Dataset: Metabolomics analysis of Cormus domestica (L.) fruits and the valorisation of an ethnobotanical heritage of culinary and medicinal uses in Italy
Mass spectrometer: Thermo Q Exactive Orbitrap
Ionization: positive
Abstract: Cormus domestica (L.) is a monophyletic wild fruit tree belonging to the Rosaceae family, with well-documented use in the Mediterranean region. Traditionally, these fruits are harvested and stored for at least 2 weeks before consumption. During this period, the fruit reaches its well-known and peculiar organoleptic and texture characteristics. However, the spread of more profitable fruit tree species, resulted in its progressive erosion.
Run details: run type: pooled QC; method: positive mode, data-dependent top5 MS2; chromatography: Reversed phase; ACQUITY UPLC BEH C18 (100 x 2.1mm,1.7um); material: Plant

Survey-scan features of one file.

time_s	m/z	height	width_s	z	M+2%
150	89.0232	1.2e6	11	-	-
150	275.1099	7.1e5	19	-	-
152	323.0736	1.5e6	13	1	-
153	140.0680	1.8e6	79	-	-
153	183.0987	1.2e6	10	-	-
154	355.0998	6.1e6	8	1	-
154	171.0652	1.9e6	7	-	-
155	146.0599	1.8e6	9	-	-
156	392.0950	7.7e5	6	-	-
158	116.9858	5.8e6	92	-	-
158	203.1389	6.2e5	7	-	-
158	347.1311	5.9e5	7	-	-
159	222.1486	2.2e6	7	1	-
159	178.1225	1.4e6	51	-	-
159	130.9650	9.2e5	23	-	-
160	169.0495	3.4e6	14	1	-
160	157.0833	1.9e6	9	-	-
161	353.0842	5.5e6	7	1	-
161	242.0997	4.6e6	10	1	-
161	348.1287	2.6e6	7	1	-
161	181.9870	1.4e6	193	-	-
161	120.9807	1.4e6	15	-	-
162	151.0370	5.8e5	10	-	-
164	359.1310	1.6e6	5	-	-
164	139.0752	1.4e6	5	-	-
164	354.1757	7.9e5	4	-	-
164	157.0859	6.2e5	6	-	-
165	182.0785	1.4e6	7	-	-
165	160.9597	9.8e5	111	-	-
165	329.1205	7.4e5	11	-	-
165	142.0862	6.2e5	14	-	-
166	323.1099	3.3e6	4	1	-
166	119.0188	2.0e6	110	1	-
166	273.0943	1.3e6	7	-	-
166	185.0780	1.2e6	7	-	-
166	144.9821	8.8e5	99	-	-
166	339.0839	7.1e5	4	-	-
166	180.1382	6.1e5	5	-	-
166	123.0996	5.7e5	41	-	-
167	211.0938	2.0e6	8	-	-
167	231.0837	1.6e6	5	-	-
168	303.1049	1.4e6	5	-	-
168	347.0950	8.3e5	3	-	-
168	261.1443	5.8e5	6	-	-
169	217.5412	5.9e5	10	-	-
170	111.0803	1.3e6	12	-	-
170	206.1385	1.1e6	5	-	-
170	234.1698	1.0e6	9	-	-
170	217.1043	4.1e6	10	-	-
170	195.1226	2.7e6	10	1	-
170	243.1201	1.3e6	11	-	-
170	240.1803	1.1e6	11	-	-
170	463.0211	1.0e6	12	1	61
170	171.1016	1.0e6	10	-	-
170	222.1123	9.2e5	19	-	-
170	391.0421	6.4e5	5	-	-
170	158.0812	5.6e5	12	-	-
171	372.1287	6.7e6	9	1	-
171	370.1128	5.7e6	10	1	-
171	393.0578	4.4e6	10	1	6
171	398.1444	3.8e6	5	1	-
171	193.0705	3.2e6	10	-	-
171	179.0336	2.0e6	10	-	-
171	455.0264	2.0e6	11	-	-
171	454.0188	1.8e6	12	-	-
171	226.5465	1.2e6	10	-	-
171	157.0495	1.1e6	16	-	-
171	431.0446	8.5e5	11	-	-
171	557.1477	7.5e5	12	1	-
171	423.0767	7.4e5	12	1	-
171	462.0213	7.0e5	10	-	-
171	762.1078	6.4e5	8	1	-
171	457.0271	6.1e5	10	-	-
171	124.0756	5.6e5	7	-	-
171	730.1665	5.5e5	10	-	-
172	194.1174	2.8e6	28	-	-
172	318.1547	2.6e6	10	1	-
172	136.1119	2.4e6	12	-	-
172	138.0912	9.5e5	9	-	-
172	345.1302	9.0e5	5	-	-
172	151.0387	6.1e5	11	-	-
173	346.1856	7.0e5	6	-	-
174	206.1749	1.5e6	7	-	-
174	183.0987	3.7e6	7	-	-
174	143.0337	3.4e6	8	-	-
174	143.1065	2.8e6	8	1	-
174	161.1170	1.8e6	8	-	-
174	125.0960	1.2e6	8	-	-
174	107.0854	9.2e5	8	-	-
174	232.1540	7.1e5	9	-	-
174	425.0644	6.0e5	10	-	-
175	115.0388	3.8e6	5	-	-
175	216.1229	2.4e6	7	1	-
175	551.1229	1.9e6	10	2	-
175	439.0546	1.6e6	11	-	-
175	379.0892	1.6e6	10	-	-
175	266.1961	6.8e5	8	-	-
175	384.1143	6.4e5	7	-	-
176	371.0971	2.7e6	10	1	-
176	374.0755	2.7e6	10	2	-
176	726.2238	2.0e6	10	1	-
176	117.0333	1.8e6	10	-	-
176	728.1707	1.4e6	5	2	-
176	373.1130	1.4e6	10	-	-
176	729.1636	1.4e6	10	-	-
176	226.1282	1.3e6	12	-	-
176	385.1126	1.2e6	10	-	-
176	89.0382	1.2e6	10	-	-
176	145.0281	1.0e6	10	-	-
176	258.1810	9.3e5	10	-	-
176	177.0544	8.4e5	10	-	-
176	360.1648	7.5e5	5	-	-
176	88.7743	6.9e5	10	-	-
176	326.1805	6.7e5	5	-	-
177	238.1071	1.4e6	6	-	-
177	168.0654	1.4e6	7	-	-
177	107.0490	1.3e6	10	-	-
177	298.1497	8.1e5	6	-	-
177	362.1811	7.2e5	4	-	-
177	149.0596	6.3e5	11	-	-
177	167.0695	6.1e5	19	-	-
178	303.1049	2.9e6	7	-	-
178	339.1048	6.4e6	3	1	-
178	334.1494	4.1e6	8	1	-
178	137.0596	1.7e6	10	-	-
178	171.0621	1.1e6	5	-	-
178	498.1576	9.6e5	3	-	-
178	499.1433	7.6e5	13	-	-
179	157.0833	5.1e6	8	1	-
179	211.0573	1.4e6	7	-	-
179	421.1675	6.7e5	4	-	-
179	353.0633	6.5e5	4	-	-
180	337.0896	4.0e6	7	1	-
180	332.1337	3.3e6	8	1	-
180	120.9807	1.2e6	49	-	-
180	169.0465	6.4e5	6	-	-
181	115.0389	3.7e6	112	-	-
181	130.9650	9.3e5	15	-	-
182	245.0993	3.4e6	6	1	-
182	143.0337	3.0e6	24	-	-
182	180.1016	1.2e6	9	-	-
182	280.1629	1.1e6	5	-	-
182	539.1367	8.0e5	11	-	-
182	131.0701	1.4e6	6	-	-
182	214.0707	1.1e6	7	-	-
182	206.1021	7.3e5	6	-	-
182	169.0857	6.5e5	29	-	-
184	301.1256	1.4e6	8	1	-
184	209.0892	9.0e5	7	-	-
185	222.1486	2.2e6	9	1	-
185	345.1519	5.8e5	11	-	-
186	183.0986	4.0e6	7	1	-
186	143.1065	1.5e6	12	-	-
186	187.1327	7.6e5	7	-	-
187	141.0908	6.9e6	6	1	-
187	369.1152	2.1e6	11	1	-
187	104.9632	1.8e6	103	-	-
187	227.1250	1.4e6	15	-	-
187	167.0703	1.3e6	6	-	-
187	204.1593	9.8e5	5	-	-
187	224.1279	1.1e6	7	-	-
187	280.9954	7.6e5	56	-	-
187	201.1121	7.2e5	6	-	-
187	159.1014	5.7e5	7	-	-
188	325.0916	4.7e6	7	1	-
188	246.1698	4.4e6	7	-	-
188	223.0938	4.0e6	6	-	-
188	365.0840	2.8e6	13	-	-
188	253.1520	2.6e6	6	1	-
188	183.1020	2.4e6	3	-	-
188	123.0803	2.4e6	8	1	-
188	272.1967	1.1e6	8	-	-
188	185.0780	7.1e5	6	-	-
189	125.0596	2.4e6	7	-	-
189	231.1701	2.1e6	8	-	-
189	169.0495	1.9e6	7	-	-
190	204.1229	5.8e6	6	1	-
190	109.0647	3.3e6	6	1	-
190	225.0521	9.2e5	6	-	-
191	232.1541	5.5e6	6	1	-
191	179.0673	2.6e6	6	-	-
191	187.0968	1.9e6	6	-	-
191	127.0752	1.4e6	9	-	-
191	367.1497	1.2e6	6	1	-
191	168.0654	1.2e6	6	-	-
191	97.0647	1.0e6	6	-	-
191	157.0859	8.2e5	7	-	-
191	202.1436	8.1e5	6	-	-
191	226.1911	1.9e6	6	-	-
191	359.1310	9.1e5	6	-	-
191	204.0865	7.0e5	6	-	-
191	174.1123	5.9e5	7	-	-
192	102.0912	4.7e6	5	1	-
192	163.1327	1.5e6	6	-	-
192	146.0599	1.4e6	6	-	-
193	127.1116	4.7e6	6	-	-
193	145.1221	2.7e6	6	1	-
193	227.0789	1.7e6	6	-	-
193	243.0474	1.0e6	6	-	-
193	159.0915	9.4e5	5	-	-
193	118.0650	7.1e5	6	-	-
193	144.0806	6.9e5	6	-	-
193	132.0806	6.0e5	5	-	-
194	117.0909	1.2e6	5	-	-
194	139.0728	1.2e6	5	-	-
194	81.0698	6.9e5	15	-	-
195	309.0943	1.1e6	6	-	-
195	229.1407	9.2e5	7	-	-
195	155.0701	6.2e5	13	-	-
195	383.0946	2.2e6	6	1	-
195	165.0545	1.2e6	8	-	-
195	147.0439	8.3e5	8	-	-
195	199.0605	8.0e5	6	-	-
195	511.1420	7.1e5	7	-	-
195	378.1391	5.8e5	6	-	-
196	130.9650	9.1e5	7	-	-
196	208.0941	5.8e5	6	-	-
197	83.0854	5.8e6	6	1	-
197	157.0833	5.4e6	5	1	-
197	101.0960	3.1e6	5	-	-
197	135.1014	1.9e6	5	-	-
197	248.1854	6.6e5	6	-	-
197	259.1150	5.6e5	6	-	-
197	180.1592	5.5e5	5	-	-
198	134.9963	4.2e6	28	-	-
198	119.1065	1.7e6	5	-	-
198	269.0993	7.5e5	6	-	-
199	140.0680	2.3e6	46	-	-
199	149.0596	8.6e5	7	-	-
199	271.1514	8.3e5	7	-	-
199	133.0646	3.7e6	6	1	-
199	115.0752	2.8e6	6	-	-
199	157.0859	2.2e6	5	-	-
199	220.1541	1.9e6	5	-	-
199	241.1043	1.5e6	10	-	-
199	335.1098	1.2e6	6	-	-
199	97.0647	1.1e6	6	-	-
199	123.0432	7.9e5	16	-	-
199	213.0521	7.2e5	5	-	-
199	275.1099	7.0e5	6	-	-
199	357.1154	5.7e5	6	-	-
200	413.1415	9.3e5	7	-	-
201	236.1643	4.1e6	6	1	-
201	471.1471	1.2e6	6	1	-
201	161.9811	5.7e5	124	-	-
202	247.0852	1.1e6	6	-	-
202	130.9649	8.6e5	3	-	-
203	347.2402	1.9e6	5	1	-
203	208.1905	1.5e6	6	-	-
203	229.1047	1.1e6	6	-	-
203	231.1701	1.6e6	5	-	-
203	117.0909	7.1e5	6	-	-
203	325.1855	7.1e5	8	-	-
204	301.1256	3.9e6	6	1	-
204	143.0337	2.7e6	23	-	-
204	347.1674	2.5e6	9	-	-
204	151.0752	1.3e6	7	-	-
204	145.0858	6.1e5	6	-	-
205	136.0732	4.2e6	5	-	-
205	83.0854	4.1e6	5	1	-
205	101.0960	1.8e6	5	-	-
205	353.1204	1.8e6	6	1	-
205	141.0884	1.6e6	5	-	-
205	167.0673	7.6e5	6	-	-
205	195.0626	6.6e5	4	-	-
207	134.9963	4.1e6	3	-	-
207	251.0888	1.5e6	5	-	-
207	274.1646	9.8e5	5	-	-
208	147.0437	7.0e6	3	-	-
208	181.0831	2.0e6	5	-	-
208	125.0232	1.1e6	123	-	-
208	181.0465	1.0e6	4	-	-
209	165.0531	9.1e5	6	-	-
210	191.9718	7.8e5	124	-	-
210	377.0631	5.7e5	3	-	-
211	213.0730	4.0e6	5	1	-
211	179.0702	3.9e6	6	1	-
211	173.0810	2.0e6	5	-	-
211	119.0490	1.7e6	5	-	-
211	183.0986	1.4e6	9	-	-
211	155.0701	1.3e6	6	-	-
211	191.0912	6.8e5	5	-	-
211	699.1894	6.8e5	3	-	-
211	423.0595	6.6e5	5	-	-
211	438.0239	5.6e5	4	-	-
212	323.1099	4.1e6	5	1	-
212	303.1413	3.9e6	5	1	-
212	318.1546	1.5e6	5	-	-
212	195.0988	1.3e6	5	-	-
212	345.1518	1.1e6	6	-	-
212	305.0654	1.0e6	6	-	-
212	467.1182	7.1e5	5	-	-
212	261.1307	4.6e6	5	1	-
212	239.1486	2.2e6	6	-	-
212	275.1099	1.9e6	6	-	-
212	367.0997	1.7e6	5	-	-
212	345.1178	1.5e6	5	-	-
212	284.2066	1.5e6	6	-	-
212	385.1466	1.3e6	6	-	-
212	256.1752	7.8e5	5	-	-
213	171.0651	2.5e6	4	-	-
213	193.0469	1.6e6	5	-	-
213	262.1648	6.8e5	4	-	-
214	377.0840	1.9e6	5	1	-
214	257.0993	1.1e6	8	-	-
214	355.1022	7.3e5	6	-	-
214	229.1544	7.0e5	11	-	-
214	193.0705	5.8e5	7	-	-
215	353.1204	7.9e5	4	-	-
216	223.0938	4.5e6	5	1	-
216	541.1525	1.7e6	6	1	-
216	536.1971	1.0e6	5	-	-
216	246.1698	1.0e6	5	-	-
216	353.0994	9.6e5	4	-	-
216	177.0545	7.7e5	6	-	-
216	332.1702	4.9e6	4	1	-
216	109.0647	4.1e6	6	1	-
216	141.0908	2.6e6	6	-	-
216	187.0964	2.3e6	4	-	-
216	123.0803	2.1e6	5	-	-
216	225.0521	1.2e6	4	-	-
216	301.1257	1.1e6	5	-	-
216	201.1123	8.0e5	6	-	-
216	389.1779	5.5e5	6	-	-
217	133.0646	3.5e6	4	1	-
217	330.1545	1.3e6	4	-	-
217	153.0545	1.2e6	7	-	-
217	162.9585	7.1e5	190	-	-
217	513.1577	6.9e5	5	-	-
218	335.1099	3.1e6	4	1	-
218	427.1572	1.4e6	5	-	-
219	155.0701	4.2e6	5	1	-
219	127.0752	3.9e6	7	1	-
219	190.1072	3.3e6	4	-	-
219	137.0596	2.1e6	5	-	-
219	218.1385	2.0e6	4	-	-
219	446.1780	1.3e6	5	1	-
219	383.1309	6.5e5	4	-	-
220	305.0655	7.0e6	5	1	-
220	357.2858	5.1e6	4	1	-
220	489.1000	3.0e6	5	1	-
220	416.2124	2.7e6	4	-	-
220	287.0548	1.6e6	5	-	-
220	361.1102	9.4e5	3	-	-
220	379.2676	8.9e5	4	-	-
220	467.1182	5.5e5	4	-	-
221	365.0841	3.4e6	11	1	-
221	145.0858	2.7e6	5	-	-
221	309.0943	2.2e6	4	-	-
221	231.1701	2.0e6	4	-	-
221	251.0888	2.0e6	5	-	-
221	227.1250	1.5e6	5	-	-
221	107.0490	7.9e5	9	-	-
221	331.1021	7.9e5	3	-	-
221	274.1646	7.4e5	4	-	-
221	304.1387	6.6e5	4	-	-
221	609.1599	6.6e5	4	-	-
222	167.0676	3.0e6	4	-	-
222	281.1470	2.6e6	4	-	-
222	149.0596	6.0e5	11	-	-
223	259.1651	1.4e6	4	-	-
223	239.0887	1.2e6	10	-	-
223	229.1407	1.1e6	6	-	-
223	283.1627	1.1e6	7	-	-
223	241.1043	7.5e5	7	-	-
224	243.1702	4.7e6	7	1	-
224	265.1521	4.2e6	6	1	-
224	297.1784	3.6e6	6	1	-
224	365.1204	1.2e6	4	-	-
224	163.0752	7.5e5	5	-	-
224	379.0997	7.3e5	3	-	-
224	193.0469	6.5e5	4	-	-
225	347.1310	1.0e6	3	-	-
225	346.1493	9.4e5	4	-	-
225	269.0994	7.0e5	5	-	-
225	294.1787	5.5e6	4	1	-
225	259.1151	5.1e6	4	-	-
225	272.1967	2.4e6	4	-	-
225	323.0736	1.7e6	4	-	-
225	233.0782	1.1e6	4	-	-
225	254.1596	9.4e5	3	-	-
225	201.1094	7.8e5	7	-	-
225	130.9648	7.4e5	7	-	-
225	529.1526	6.1e5	3	-	-
225	317.2545	5.5e5	3	-	-
226	303.1413	4.0e6	4	-	-
226	123.0439	2.2e6	6	-	-
226	353.1204	2.1e6	4	-	-
227	579.1494	3.0e6	5	1	-
227	181.0494	2.8e6	4	-	-
227	387.1622	1.5e6	4	-	-
227	309.1307	9.7e5	4	-	-
227	601.1314	5.8e5	3	-	-
228	141.0884	4.3e6	4	-	-
228	101.0960	1.0e6	4	-	-
228	206.1538	8.1e5	3	-	-
229	83.0854	3.6e6	4	-	-
229	313.1619	1.6e6	7	-	-
229	183.0653	1.6e6	4	-	-
229	197.1144	9.6e5	4	-	-
